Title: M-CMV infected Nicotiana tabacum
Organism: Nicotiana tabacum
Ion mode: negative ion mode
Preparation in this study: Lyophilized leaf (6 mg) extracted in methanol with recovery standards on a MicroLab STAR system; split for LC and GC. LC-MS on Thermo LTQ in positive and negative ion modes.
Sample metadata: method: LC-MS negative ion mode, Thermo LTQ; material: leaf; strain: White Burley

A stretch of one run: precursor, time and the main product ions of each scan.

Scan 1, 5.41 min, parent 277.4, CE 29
233.1 [100%] 275.2 [36%] 259.2 [34%] 234.2 [16%] 178.9 [7%] 260.3 [6%] 257.2 [5%]

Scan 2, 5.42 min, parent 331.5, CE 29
313.3 [100%] 331.3 [30%] 314.2 [24%]

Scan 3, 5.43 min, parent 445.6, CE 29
313.3 [100%] 415.3 [44%] 314.3 [23%] 331.3 [21%] 427.3 [16%] 416.4 [14%] 191.0 [14%] 428.4 [6%] 332.3 [6%] 295.3 [5%]

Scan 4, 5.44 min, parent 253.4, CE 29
253.2 [100%] 235.3 [56%] 236.2 [14%] 234.5 [12%] 209.1 [4%] 161.0 [4%] 233.2 [4%] 221.0 [3%] 96.8 [2%] 82.7 [2%]

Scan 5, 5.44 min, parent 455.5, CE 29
411.4 [100%] 412.5 [20%] 381.6 [19%] 355.1 [12%] 342.5 [10%] 409.6 [8%] 364.6 [8%] 423.5 [8%] 279.3 [8%] 439.1 [8%] 404.7 [8%] 424.4 [7%] 437.4 [6%] 357.9 [5%] 297.4 [5%] 339.3 [5%] 338.1 [5%]

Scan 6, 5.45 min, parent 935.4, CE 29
657.2 [100%] 379.2 [48%] 675.2 [32%] 397.3 [28%] 277.3 [26%]

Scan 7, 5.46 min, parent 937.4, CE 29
657.2 [100%] 379.2 [38%] 675.2 [27%] 658.3 [22%] 397.2 [21%] 277.2 [17%] 676.3 [6%] 907.7 [6%] 380.2 [5%]

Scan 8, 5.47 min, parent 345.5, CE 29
313.2 [100%] 331.3 [32%] 314.2 [24%] 332.3 [9%]

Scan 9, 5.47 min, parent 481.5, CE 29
409.4 [100%] 410.4 [19%] 245.0 [5%]

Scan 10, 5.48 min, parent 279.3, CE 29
261.1 [100%] 262.2 [18%] 259.2 [4%]

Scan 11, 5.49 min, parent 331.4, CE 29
313.3 [100%] 331.3 [29%] 314.3 [21%]

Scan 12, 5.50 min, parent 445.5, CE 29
313.3 [100%] 415.3 [40%] 331.3 [22%] 314.2 [21%] 427.4 [15%] 190.9 [13%] 416.4 [13%] 428.4 [6%] 332.4 [6%] 295.2 [5%]
